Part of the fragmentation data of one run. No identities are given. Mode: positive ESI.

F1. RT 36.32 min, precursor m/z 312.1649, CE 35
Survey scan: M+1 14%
#m/z | intensidade
102.8754 | 3
165.1444 | 4
168.1134 | 4
212.1680 | 3
221.8530 | 7
234.1395 | 9
240.1199 | 51
248.1885 | 5
265.9792 | 13
270.2452 | 15
276.0830 | 4
280.2801 | 5
284.2271 | 8
294.1326 | 49
294.8860 | 100
297.0475 | 6
298.2476 | 6
303.3233 | 5

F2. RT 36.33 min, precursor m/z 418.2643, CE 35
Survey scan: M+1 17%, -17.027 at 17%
#m/z | intensidade
257.2495 | 3
401.2408 | 100

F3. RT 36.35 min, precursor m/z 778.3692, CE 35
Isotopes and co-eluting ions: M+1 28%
#m/z | intensidade
318.8185 | 24
362.0200 | 36
378.1256 | 40
453.3821 | 14
483.9722 | 16
579.7311 | 14
587.4648 | 42
588.0964 | 15
601.1238 | 25
602.3652 | 100
616.1658 | 76
644.7717 | 38
647.2542 | 21
663.5862 | 12
673.4288 | 12
716.5256 | 18
737.3784 | 20
760.4278 | 40

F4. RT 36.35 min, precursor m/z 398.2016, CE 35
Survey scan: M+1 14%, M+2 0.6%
#m/z | intensidade
130.9945 | 24
161.0238 | 6
162.9486 | 68
201.1153 | 11
204.8494 | 2
219.0103 | 14
237.1002 | 100
294.8997 | 3
296.0489 | 5
381.0704 | 7
382.1039 | 2

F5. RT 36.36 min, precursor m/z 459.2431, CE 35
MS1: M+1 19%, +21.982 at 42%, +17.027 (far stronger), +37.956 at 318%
#m/z | intensidade
142.0897 | 6
161.9887 | 4
203.1662 | 6
296.7698 | 13
307.9133 | 10
315.3440 | 8
339.2940 | 19
369.0469 | 7
381.1536 | 9
387.1471 | 7
393.3541 | 20
405.1052 | 14
413.0274 | 21
424.0752 | 13
425.3715 | 11
431.0918 | 6
441.3217 | 100
442.2998 | 9

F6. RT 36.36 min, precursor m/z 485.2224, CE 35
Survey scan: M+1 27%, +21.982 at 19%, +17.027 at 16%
#m/z | intensidade
190.7900 | 81
289.0140 | 35
297.8954 | 38
305.0782 | 40
309.1531 | 93
319.9969 | 33
333.1217 | 44
339.2852 | 33
395.4325 | 48
397.0949 | 50
399.9778 | 42
418.8900 | 44
441.3042 | 90
449.3749 | 39
459.2532 | 72
466.7864 | 68
467.4036 | 100
468.2885 | 47

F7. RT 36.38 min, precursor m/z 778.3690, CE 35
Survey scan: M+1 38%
#m/z | intensidade
290.0598 | 6
297.3695 | 10
331.9014 | 13
378.3261 | 10
445.0862 | 11
467.2310 | 7
481.9330 | 7
595.2626 | 8
601.2384 | 8
602.3167 | 100
615.3271 | 9
616.3058 | 69
623.5735 | 8
644.7655 | 11
648.9715 | 12
734.2916 | 7
748.3096 | 9
760.1989 | 21

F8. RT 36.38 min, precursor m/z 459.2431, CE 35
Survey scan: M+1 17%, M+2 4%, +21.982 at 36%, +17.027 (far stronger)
#m/z | intensidade
184.1786 | 10
218.9486 | 10
327.2205 | 12
334.8753 | 24
339.2020 | 15
352.9482 | 13
361.2942 | 14
373.4016 | 7
396.3682 | 10
414.2883 | 14
415.1176 | 10
423.2369 | 6
431.3175 | 8
439.2836 | 8
441.2231 | 100
442.2011 | 7
444.2794 | 6
450.6676 | 20

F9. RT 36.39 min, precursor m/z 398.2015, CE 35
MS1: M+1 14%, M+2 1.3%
#m/z | intensidade
130.9567 | 24
160.9673 | 7
163.0066 | 57
201.0280 | 12
205.1148 | 4
219.1192 | 9
237.0391 | 100
259.0143 | 3
296.1237 | 3
381.2468 | 8

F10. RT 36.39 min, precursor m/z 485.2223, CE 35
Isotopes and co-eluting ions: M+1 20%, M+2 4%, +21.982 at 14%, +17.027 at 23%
#m/z | intensidade
234.9919 | 12
304.1750 | 18
319.3251 | 39
320.6564 | 38
323.3040 | 53
337.0716 | 12
340.2492 | 14
341.1812 | 18
343.1121 | 20
347.3911 | 11
351.3078 | 51
355.1885 | 12
397.3285 | 13
441.3937 | 48
449.7112 | 28
454.1609 | 17
458.4868 | 19
467.1620 | 100

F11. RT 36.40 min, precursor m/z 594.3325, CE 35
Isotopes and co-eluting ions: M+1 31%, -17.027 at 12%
#m/z | intensidade
415.1844 | 100

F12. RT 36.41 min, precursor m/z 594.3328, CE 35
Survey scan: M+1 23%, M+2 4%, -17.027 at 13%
#m/z | intensidade
415.2237 | 100

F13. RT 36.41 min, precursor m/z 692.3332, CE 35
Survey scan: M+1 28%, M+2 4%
#m/z | intensidade
239.2930 | 18
239.9326 | 16
259.8013 | 13
308.2392 | 22
420.9150 | 26
438.2814 | 12
443.0057 | 15
456.2772 | 17
501.3513 | 37
530.2320 | 23
540.9645 | 16
545.2258 | 13
551.9017 | 14
559.4186 | 18
601.0828 | 25
620.3629 | 17
648.0386 | 14
674.2060 | 100

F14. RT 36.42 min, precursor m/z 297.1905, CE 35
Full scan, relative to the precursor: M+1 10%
#m/z | intensidade
89.0316 | 16
103.0047 | 100
132.9716 | 66
147.0350 | 55
177.0423 | 34
190.8499 | 13
209.0833 | 16
220.9215 | 8
253.1418 | 14
265.0799 | 3
278.9550 | 4

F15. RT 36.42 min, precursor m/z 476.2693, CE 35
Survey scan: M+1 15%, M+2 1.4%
#m/z | intensidade
297.1140 | 48
298.0978 | 51
299.1638 | 100

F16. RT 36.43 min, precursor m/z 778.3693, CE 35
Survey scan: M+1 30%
#m/z | intensidade
245.2529 | 13
301.1022 | 18
310.8166 | 15
437.3952 | 12
455.2872 | 19
458.9102 | 10
485.0593 | 11
567.1844 | 18
581.2640 | 13
603.2922 | 100
617.4415 | 39
618.7465 | 16
637.3679 | 21
647.4202 | 16
691.4128 | 11
734.8823 | 22
761.2679 | 79
762.3561 | 23

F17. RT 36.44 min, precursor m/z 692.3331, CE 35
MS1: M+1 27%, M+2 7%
#m/z | intensidade
333.2526 | 21
389.9617 | 18
397.9108 | 21
440.1959 | 21
448.2524 | 18
494.1799 | 21
516.1919 | 33
529.6735 | 100
530.4171 | 39
563.3895 | 32
602.2695 | 17
616.7328 | 18
644.0666 | 21
652.5491 | 44
656.2433 | 34
670.0219 | 38
674.0103 | 31
678.2554 | 20

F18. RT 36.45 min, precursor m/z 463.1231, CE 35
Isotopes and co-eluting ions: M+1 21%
#m/z | intensidade
301.0774 | 100

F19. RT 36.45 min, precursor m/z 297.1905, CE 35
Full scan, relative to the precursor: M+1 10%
#m/z | intensidade
89.0215 | 17
102.9692 | 100
133.0343 | 68
146.9542 | 57
177.0507 | 36
190.8770 | 12
209.1031 | 16
221.2126 | 10
234.9658 | 2
253.0793 | 14
265.1281 | 3
279.1105 | 5

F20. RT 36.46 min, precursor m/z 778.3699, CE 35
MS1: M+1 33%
#m/z | intensidade
272.3098 | 32
360.9153 | 25
437.1792 | 29
454.9937 | 66
482.2065 | 20
513.5140 | 54
540.5125 | 51
559.0916 | 18
599.4866 | 15
617.0802 | 100
642.3464 | 34
647.3884 | 51
681.3042 | 40
725.2484 | 31
733.1859 | 41
743.7701 | 86
761.2462 | 81
762.0372 | 23

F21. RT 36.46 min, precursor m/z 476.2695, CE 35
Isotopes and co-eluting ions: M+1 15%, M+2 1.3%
#m/z | intensidade
297.1003 | 57
298.1873 | 57
299.2226 | 100
460.2378 | 2

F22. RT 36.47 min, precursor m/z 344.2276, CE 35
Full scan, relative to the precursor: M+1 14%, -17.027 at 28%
#m/z | intensidade
327.1908 | 100

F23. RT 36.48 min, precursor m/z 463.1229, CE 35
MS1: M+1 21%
#m/z | intensidade
301.0672 | 100

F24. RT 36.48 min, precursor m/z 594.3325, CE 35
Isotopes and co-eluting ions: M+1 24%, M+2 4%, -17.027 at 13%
#m/z | intensidade
271.0616 | 2
415.2114 | 40
416.1628 | 100
457.2664 | 2
559.1317 | 2
577.1658 | 9

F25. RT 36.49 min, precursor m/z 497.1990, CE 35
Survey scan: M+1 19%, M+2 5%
#m/z | intensidade
306.0746 | 6
314.3380 | 13
335.2559 | 57
336.2404 | 100
344.6515 | 6
354.9211 | 6
374.9177 | 10
379.2853 | 10
419.8634 | 7
437.4792 | 8
444.0637 | 8
454.3634 | 8
455.3279 | 10
456.1903 | 23
462.0022 | 6
480.2137 | 65
481.3355 | 15
489.0906 | 4

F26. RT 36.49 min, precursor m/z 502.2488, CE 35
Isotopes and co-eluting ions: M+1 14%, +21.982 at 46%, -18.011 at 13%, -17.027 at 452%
#m/z | intensidade
151.1328 | 12
249.2526 | 9
289.9418 | 17
335.0795 | 19
338.1036 | 32
355.0864 | 16
369.8513 | 20
371.2708 | 30
417.4277 | 10
426.2567 | 9
427.0687 | 23
458.1975 | 8
466.1406 | 24
468.3485 | 16
472.1591 | 17
473.1054 | 10
484.2799 | 100
485.0206 | 45

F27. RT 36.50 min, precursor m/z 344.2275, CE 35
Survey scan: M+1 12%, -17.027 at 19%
#m/z | intensidade
327.1872 | 100

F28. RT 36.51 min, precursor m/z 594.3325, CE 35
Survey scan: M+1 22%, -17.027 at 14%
#m/z | intensidade
415.2426 | 39
416.2056 | 100
457.1044 | 3
577.1968 | 8

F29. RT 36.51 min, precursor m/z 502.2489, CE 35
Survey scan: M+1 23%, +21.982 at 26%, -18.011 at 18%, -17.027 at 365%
#m/z | intensidade
201.1085 | 9
267.2745 | 11
319.2193 | 17
339.9386 | 16
371.3998 | 16
387.3226 | 14
416.4033 | 27
427.1649 | 23
440.2414 | 9
458.5331 | 8
463.4965 | 14
466.4932 | 13
472.0942 | 8
474.4285 | 14
484.2461 | 100
485.0264 | 45
492.6638 | 17
494.4519 | 8

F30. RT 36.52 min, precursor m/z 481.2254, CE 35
#m/z | intensidade
319.1979 | 100
320.2423 | 7

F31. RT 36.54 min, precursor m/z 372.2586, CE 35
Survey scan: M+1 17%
#m/z | intensidade
327.1862 | 100

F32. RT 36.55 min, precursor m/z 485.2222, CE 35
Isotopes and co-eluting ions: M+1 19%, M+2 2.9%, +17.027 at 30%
#m/z | intensidade
152.0683 | 7
170.1530 | 11
202.9497 | 6
296.0422 | 15
330.9741 | 17
335.2577 | 8
339.0009 | 36
355.3207 | 14
355.9891 | 8
357.0972 | 16
367.0490 | 7
426.4336 | 8
432.3714 | 10
440.3169 | 12
454.3387 | 9
468.1949 | 100
469.2523 | 11
477.2061 | 9

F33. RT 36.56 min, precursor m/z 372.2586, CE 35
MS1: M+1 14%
#m/z | intensidade
327.1798 | 100

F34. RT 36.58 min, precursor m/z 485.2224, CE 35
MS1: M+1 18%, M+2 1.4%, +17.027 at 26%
#m/z | intensidade
293.1205 | 8
310.1479 | 6
317.1988 | 6
320.9687 | 15
321.7345 | 6
324.2390 | 13
336.8799 | 7
339.0856 | 41
339.9948 | 11
355.3636 | 9
357.1131 | 21
404.8736 | 10
432.3236 | 8
440.1918 | 8
443.3338 | 7
450.2151 | 12
468.1770 | 100
476.9640 | 12

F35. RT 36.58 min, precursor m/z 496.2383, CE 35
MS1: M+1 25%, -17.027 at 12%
#m/z | intensidade
143.8170 | 17
161.2108 | 6
166.9936 | 40
184.8140 | 100
281.1408 | 9
299.1046 | 11
316.7906 | 8
333.0922 | 10
334.1156 | 13
335.2079 | 37
345.3226 | 11
346.3766 | 47
347.1262 | 16
461.2284 | 6
474.4820 | 9
477.4140 | 19
478.2924 | 42
479.2978 | 21

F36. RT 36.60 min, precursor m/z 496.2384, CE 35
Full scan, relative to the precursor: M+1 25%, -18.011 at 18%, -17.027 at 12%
#m/z | intensidade
144.0011 | 21
149.1263 | 8
161.0058 | 11
167.0298 | 50
184.2219 | 8
184.9073 | 100
281.2213 | 10
295.2502 | 12
298.9793 | 14
333.9875 | 19
335.2599 | 58
345.7921 | 22
409.3732 | 8
448.3214 | 8
460.4276 | 8
477.7014 | 20
478.3864 | 62
479.2481 | 21

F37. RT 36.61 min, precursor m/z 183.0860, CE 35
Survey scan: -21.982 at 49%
#m/z | intensidade
68.9503 | 3
98.9325 | 2
110.9557 | 3
123.0116 | 4
128.9010 | 10
136.8967 | 2
141.9526 | 4
147.0050 | 53
155.0673 | 4
161.0292 | 4
164.9768 | 100

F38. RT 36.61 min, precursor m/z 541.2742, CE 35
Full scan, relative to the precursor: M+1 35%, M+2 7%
#m/z | intensidade
161.0784 | 100
292.9615 | 10
297.3180 | 6
363.0093 | 18
365.2365 | 6
378.9691 | 5
400.3038 | 7
407.8049 | 5
453.3380 | 5
457.0141 | 5
459.8798 | 11
476.3087 | 10
479.4860 | 6
481.7762 | 6
504.4246 | 6
505.4156 | 12
512.8239 | 6
523.1396 | 61

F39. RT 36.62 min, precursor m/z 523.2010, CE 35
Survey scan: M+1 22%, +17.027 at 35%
#m/z | intensidade
160.9472 | 24
176.9311 | 5
235.2887 | 4
315.0775 | 4
343.1792 | 9
347.1542 | 100
358.0419 | 5
376.1208 | 4
381.2953 | 5
391.2119 | 8
435.2563 | 6
448.1898 | 5
464.4474 | 4
495.4587 | 7
500.7700 | 7
504.8480 | 15
505.4750 | 12
506.7751 | 4

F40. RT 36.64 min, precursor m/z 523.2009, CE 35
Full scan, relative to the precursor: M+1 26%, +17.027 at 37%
#m/z | intensidade
163.0377 | 4
233.2707 | 5
288.3434 | 4
326.0657 | 11
336.9351 | 3
347.2299 | 100
361.2775 | 8
374.1616 | 5
391.3427 | 4
404.3085 | 3
405.3354 | 5
447.7813 | 4
475.3401 | 4
477.9141 | 5
479.3019 | 9
487.4733 | 7
505.1021 | 50
513.6791 | 9

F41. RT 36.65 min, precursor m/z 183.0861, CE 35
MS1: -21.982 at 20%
#m/z | intensidade
68.9662 | 4
98.9591 | 3
111.0601 | 3
122.9059 | 5
129.0060 | 12
137.0151 | 3
141.9069 | 6
147.0514 | 55
155.1199 | 6
161.1378 | 3
164.9661 | 100

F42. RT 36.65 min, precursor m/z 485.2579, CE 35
#m/z | intensidade
146.9248 | 53
162.8498 | 26
191.0872 | 36
222.2120 | 14
223.1911 | 13
304.9941 | 39
306.1972 | 12
308.8382 | 76
320.2962 | 36
320.9121 | 91
322.0750 | 12
323.2072 | 27
338.3175 | 37
338.9640 | 94
353.0302 | 100
466.6780 | 18
467.2799 | 47
470.1767 | 35

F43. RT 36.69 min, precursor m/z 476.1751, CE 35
#m/z | intensidade
147.0515 | 2
297.1252 | 100

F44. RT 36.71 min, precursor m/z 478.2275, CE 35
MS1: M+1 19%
#m/z | intensidade
148.9941 | 4
173.0603 | 6
215.1037 | 2
244.9965 | 9
263.1233 | 100
278.8203 | 2
279.7756 | 3
281.2786 | 6
294.9650 | 3
297.1245 | 38
298.1009 | 42
299.2080 | 49
316.2106 | 20
424.1149 | 6
424.8989 | 38
442.0617 | 18
442.8447 | 36
460.2386 | 14

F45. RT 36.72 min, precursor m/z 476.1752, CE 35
#m/z | intensidade
147.0303 | 3
165.0006 | 3
279.1673 | 3
297.0609 | 100

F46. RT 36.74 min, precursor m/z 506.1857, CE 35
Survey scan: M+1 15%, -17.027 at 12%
#m/z | intensidade
144.0345 | 16
146.9088 | 62
161.0170 | 13
162.0265 | 18
165.0665 | 59
263.1735 | 43
297.1533 | 65
298.2058 | 100
298.9886 | 29
308.8194 | 62
324.8902 | 75
327.0120 | 52
344.2286 | 21
359.1984 | 11
374.0270 | 10
429.2532 | 15
471.0884 | 16
488.0202 | 46

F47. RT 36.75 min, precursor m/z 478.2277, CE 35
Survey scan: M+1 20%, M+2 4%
#m/z | intensidade
263.1178 | 10
264.1744 | 25
280.9816 | 4
281.9497 | 6
297.1191 | 5
298.1914 | 3
299.2159 | 7
300.0610 | 2
317.1354 | 100
424.9547 | 5
425.7901 | 8
435.3149 | 42
442.3979 | 2
443.3599 | 16
443.9748 | 9
461.0945 | 10

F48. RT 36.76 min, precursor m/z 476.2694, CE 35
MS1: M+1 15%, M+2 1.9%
#m/z | intensidade
147.1004 | 3
279.1456 | 3
297.1803 | 100

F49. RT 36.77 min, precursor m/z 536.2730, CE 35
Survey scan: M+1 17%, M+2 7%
#m/z | intensidade
189.0347 | 2
321.0125 | 100
338.9625 | 6
482.4558 | 23
483.0930 | 61
500.6546 | 8

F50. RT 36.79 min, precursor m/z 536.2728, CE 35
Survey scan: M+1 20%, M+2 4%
#m/z | intensidade
189.0604 | 2
232.8980 | 5
321.0047 | 100
339.0121 | 4
482.2254 | 11
482.9863 | 86
499.7294 | 2
500.6934 | 8

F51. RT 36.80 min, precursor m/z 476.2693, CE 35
#m/z | intensidade
147.0433 | 4
164.9616 | 3
279.2356 | 5
297.0823 | 100

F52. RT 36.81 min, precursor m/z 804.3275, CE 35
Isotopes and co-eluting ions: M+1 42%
#m/z | intensidade
232.9475 | 16
303.1747 | 36
317.9561 | 24
360.3943 | 29
415.2702 | 9
440.4323 | 11
444.0587 | 12
478.7607 | 13
480.0259 | 62
509.6147 | 42
557.0729 | 12
585.9052 | 16
624.0875 | 11
624.7077 | 8
641.9799 | 100
708.6009 | 11
756.4319 | 11
786.4194 | 10

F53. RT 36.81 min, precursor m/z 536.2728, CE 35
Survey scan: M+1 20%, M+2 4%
#m/z | intensidade
233.9908 | 3
321.0848 | 43
322.1939 | 100
338.7357 | 2
340.0779 | 4
483.3123 | 26
483.9593 | 100
500.4824 | 3
501.9119 | 14
519.3316 | 11

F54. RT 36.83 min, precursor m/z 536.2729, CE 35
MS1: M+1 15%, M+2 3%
#m/z | intensidade
233.9220 | 3
321.0773 | 46
322.1536 | 93
340.0792 | 4
448.1351 | 2
483.3260 | 35
484.1223 | 100
500.6924 | 4
501.4863 | 14
502.2313 | 5
519.2242 | 9

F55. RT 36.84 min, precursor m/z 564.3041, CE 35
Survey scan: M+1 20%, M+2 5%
#m/z | intensidade
189.1196 | 4
190.9695 | 3
233.1680 | 7
321.0482 | 100
482.2938 | 2
482.9556 | 19

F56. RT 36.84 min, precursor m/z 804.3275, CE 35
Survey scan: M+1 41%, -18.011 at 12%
#m/z | intensidade
275.2491 | 28
303.2446 | 26
423.9873 | 32
426.4051 | 58
442.2344 | 41
510.1177 | 42
623.9579 | 42
642.2629 | 55
671.4505 | 46
679.3359 | 63
683.3520 | 74
715.7309 | 67
726.8611 | 100
786.3483 | 63

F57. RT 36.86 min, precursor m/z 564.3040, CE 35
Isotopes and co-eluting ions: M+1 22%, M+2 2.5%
#m/z | intensidade
189.0917 | 5
191.0901 | 2
232.9479 | 8
321.1535 | 100
482.9033 | 19

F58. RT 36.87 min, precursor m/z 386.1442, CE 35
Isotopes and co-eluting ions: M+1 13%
#m/z | intensidade
165.1484 | 21
175.0297 | 25
178.8019 | 11
239.1223 | 24
249.0874 | 19
261.2774 | 12
262.3098 | 35
322.9771 | 9
325.1846 | 9
340.2398 | 100
341.2644 | 28
342.9816 | 13
349.7424 | 37
354.9144 | 10
355.9968 | 9
367.7040 | 82
368.7246 | 31
377.1305 | 25

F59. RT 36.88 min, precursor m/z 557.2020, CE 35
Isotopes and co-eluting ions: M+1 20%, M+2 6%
#m/z | intensidade
393.3594 | 4
394.2007 | 6
395.3474 | 15
521.2474 | 6
539.2305 | 100
540.2929 | 4

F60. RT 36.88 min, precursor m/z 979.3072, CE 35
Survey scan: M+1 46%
#m/z | intensidade
287.3418 | 20
521.2101 | 14
613.0818 | 20
713.3206 | 100
817.5349 | 19
846.9637 | 48
933.3678 | 16

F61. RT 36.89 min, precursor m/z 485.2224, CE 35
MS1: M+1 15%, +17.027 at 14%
#m/z | intensidade
147.0312 | 29
159.0693 | 12
162.8919 | 21
184.9543 | 29
209.2106 | 19
304.9136 | 17
321.1725 | 61
322.9892 | 40
338.3078 | 33
338.9189 | 98
351.3926 | 13
355.1917 | 44
392.8158 | 24
403.1980 | 16
441.2655 | 14
449.1230 | 33
466.8445 | 100
467.4969 | 87

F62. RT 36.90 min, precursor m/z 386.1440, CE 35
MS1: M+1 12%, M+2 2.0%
#m/z | intensidade
147.1840 | 15
187.9237 | 10
220.0073 | 8
222.9197 | 25
224.1323 | 82
241.2194 | 31
272.0475 | 10
280.2695 | 14
298.0021 | 16
310.9694 | 9
326.3341 | 7
341.3550 | 68
342.3038 | 8
350.2474 | 15
350.9993 | 14
359.1317 | 11
368.1651 | 100
369.2596 | 18

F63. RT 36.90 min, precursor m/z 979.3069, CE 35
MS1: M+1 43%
#m/z | intensidade
287.2986 | 97
767.2717 | 87
799.2646 | 79
807.4604 | 93
962.6375 | 100

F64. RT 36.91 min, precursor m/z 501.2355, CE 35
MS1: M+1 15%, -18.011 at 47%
#m/z | intensidade
161.0756 | 15
177.1975 | 29
216.0706 | 19
250.2084 | 12
321.1986 | 23
335.0288 | 61
345.7313 | 17
352.7234 | 19
378.2121 | 38
405.2935 | 31
414.4484 | 11
436.0988 | 59
437.1988 | 11
459.3216 | 14
482.0432 | 12
483.2803 | 100
484.8353 | 12
491.8622 | 16

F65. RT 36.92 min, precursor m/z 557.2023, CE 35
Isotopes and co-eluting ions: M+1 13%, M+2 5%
#m/z | intensidade
393.2419 | 9
394.2720 | 19
395.2128 | 12
521.1622 | 7
539.2408 | 100

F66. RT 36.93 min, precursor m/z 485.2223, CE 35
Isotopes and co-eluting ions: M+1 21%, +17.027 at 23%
#m/z | intensidade
145.1422 | 18
146.9523 | 35
162.8878 | 23
175.8636 | 19
305.0195 | 47
308.2142 | 10
309.1109 | 22
320.2651 | 20
321.0254 | 53
322.1446 | 14
323.0136 | 21
338.2964 | 16
338.9264 | 100
355.2699 | 20
384.9458 | 17
449.1315 | 12
466.4148 | 35
467.3291 | 54

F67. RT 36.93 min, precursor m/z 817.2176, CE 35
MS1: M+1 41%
#m/z | intensidade
287.1024 | 100

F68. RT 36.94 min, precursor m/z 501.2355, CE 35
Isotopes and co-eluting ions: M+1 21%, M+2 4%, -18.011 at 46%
#m/z | intensidade
166.9478 | 44
192.1727 | 26
210.1287 | 14
252.7854 | 21
320.3434 | 33
321.2769 | 33
327.0452 | 17
335.2329 | 12
339.1258 | 23
369.1078 | 37
382.9761 | 13
396.0199 | 24
457.4283 | 16
465.3903 | 48
468.3791 | 16
469.3589 | 37
483.4621 | 100
484.4643 | 17

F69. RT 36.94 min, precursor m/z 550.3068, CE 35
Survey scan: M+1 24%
#m/z | intensidade
297.1221 | 9
321.1770 | 2
371.1813 | 100

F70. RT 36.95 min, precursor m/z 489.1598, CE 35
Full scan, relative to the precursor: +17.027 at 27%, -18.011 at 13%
#m/z | intensidade
207.1736 | 12
235.0622 | 33
236.2921 | 8
239.0872 | 11
275.0876 | 7
309.2923 | 9
323.2145 | 13
325.1308 | 8
327.1798 | 26
335.1949 | 25
341.3729 | 73
342.2602 | 100
357.2110 | 19
366.1490 | 7
414.3260 | 11
445.3605 | 8
453.0712 | 14
471.3485 | 33

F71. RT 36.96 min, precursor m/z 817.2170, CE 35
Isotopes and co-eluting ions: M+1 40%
#m/z | intensidade
287.0583 | 100

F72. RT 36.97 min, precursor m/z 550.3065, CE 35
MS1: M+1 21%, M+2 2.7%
#m/z | intensidade
297.1107 | 9
321.1110 | 2
371.1719 | 100

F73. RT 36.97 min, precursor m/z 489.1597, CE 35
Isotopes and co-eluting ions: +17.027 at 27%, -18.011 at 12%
#m/z | intensidade
208.0465 | 15
235.0645 | 8
235.9755 | 21
239.0750 | 10
275.1982 | 9
295.0823 | 15
309.2429 | 11
324.0845 | 12
327.1869 | 15
335.1274 | 22
341.1024 | 38
342.1906 | 100
357.3804 | 11
399.3177 | 11
408.3842 | 9
445.1560 | 13
453.1362 | 11
471.1330 | 37

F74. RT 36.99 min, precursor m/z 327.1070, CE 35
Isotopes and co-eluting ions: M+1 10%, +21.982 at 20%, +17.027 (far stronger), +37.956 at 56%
#m/z | intensidade
132.9338 | 68
146.9823 | 9
164.9810 | 16
175.0702 | 7
176.9960 | 10
195.1433 | 5
215.1102 | 13
220.9948 | 14
233.0131 | 19
251.0545 | 8
269.2352 | 16
270.2166 | 24
271.1933 | 8
281.1123 | 22
283.1149 | 11
291.0543 | 7
298.9859 | 22
309.1074 | 100

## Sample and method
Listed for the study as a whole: Petroselinum crispum, blank sample
Acquired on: LTQ-FT (Thermo Fisher Scientific)
This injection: cultivar: Paramount; tissue: shoot; organism: Petroselinum crispum; treatment: greenhouse grown, 34S labeled
Data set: LC-MS analysis of parsley
